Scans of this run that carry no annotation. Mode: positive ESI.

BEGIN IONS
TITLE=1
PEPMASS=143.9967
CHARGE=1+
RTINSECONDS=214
60.958 5
62.929 10
78.997 4
84.960 100
97.007 25
102.970 18
103.955 9
120.024 61
121.966 56
122.019 92
END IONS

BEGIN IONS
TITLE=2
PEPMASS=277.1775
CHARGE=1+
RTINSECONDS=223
69.070 9
79.054 10
81.070 10
93.070 14
121.101 10
135.116 10
147.117 9
149.132 11
171.117 8
277.178 100
END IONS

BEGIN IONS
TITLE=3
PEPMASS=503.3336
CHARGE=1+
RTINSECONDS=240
80.948 11
86.097 7
164.073 6
167.042 6
225.247 6
331.335 7
400.394 6
477.843 6
485.327 11
503.334 100
END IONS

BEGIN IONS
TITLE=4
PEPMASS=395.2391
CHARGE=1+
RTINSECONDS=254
319.185 5
383.706 5
395.240 100
END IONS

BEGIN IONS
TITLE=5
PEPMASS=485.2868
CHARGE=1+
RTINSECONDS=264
82.894 4
182.854 6
191.056 6
192.176 6
275.258 6
413.297 6
427.758 7
467.277 33
485.282 100
END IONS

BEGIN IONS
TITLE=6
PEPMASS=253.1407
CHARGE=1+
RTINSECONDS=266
55.922 5
91.909 5
120.135 4
201.043 5
206.163 6
253.141 100
END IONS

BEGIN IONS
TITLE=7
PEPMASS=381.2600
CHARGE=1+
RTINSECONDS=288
66.966 6
71.103 7
72.081 8
81.070 8
317.274 10
338.032 7
381.261 100
END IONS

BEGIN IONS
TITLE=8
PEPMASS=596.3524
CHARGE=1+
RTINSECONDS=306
124.075 5
180.102 100
181.105 19
303.169 22
304.173 8
END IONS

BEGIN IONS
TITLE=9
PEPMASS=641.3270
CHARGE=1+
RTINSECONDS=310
212.066 33
224.066 100
225.069 4
315.167 17
337.149 61
349.149 9
END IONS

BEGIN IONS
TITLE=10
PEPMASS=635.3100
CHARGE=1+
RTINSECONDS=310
50.039 5
224.059 25
277.017 7
325.832 8
331.135 15
349.143 100
350.148 10
367.154 26
456.217 9
510.225 7
END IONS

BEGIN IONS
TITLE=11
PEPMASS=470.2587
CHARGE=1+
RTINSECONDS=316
73.940 6
121.100 7
429.232 37
447.240 100
END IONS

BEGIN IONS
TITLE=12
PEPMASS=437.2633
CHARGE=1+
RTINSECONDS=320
52.925 3
57.079 3
62.982 3
142.996 5
265.194 4
437.262 100
END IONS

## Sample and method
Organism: Rattus
Instrument: Q Exactive
Preparation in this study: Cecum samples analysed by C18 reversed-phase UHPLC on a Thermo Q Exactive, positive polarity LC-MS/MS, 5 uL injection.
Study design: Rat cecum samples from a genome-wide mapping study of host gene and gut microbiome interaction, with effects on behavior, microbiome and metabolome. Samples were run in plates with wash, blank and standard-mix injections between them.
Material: cecum
Method: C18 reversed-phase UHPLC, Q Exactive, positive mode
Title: SEED - Rat Cecum
MassIVE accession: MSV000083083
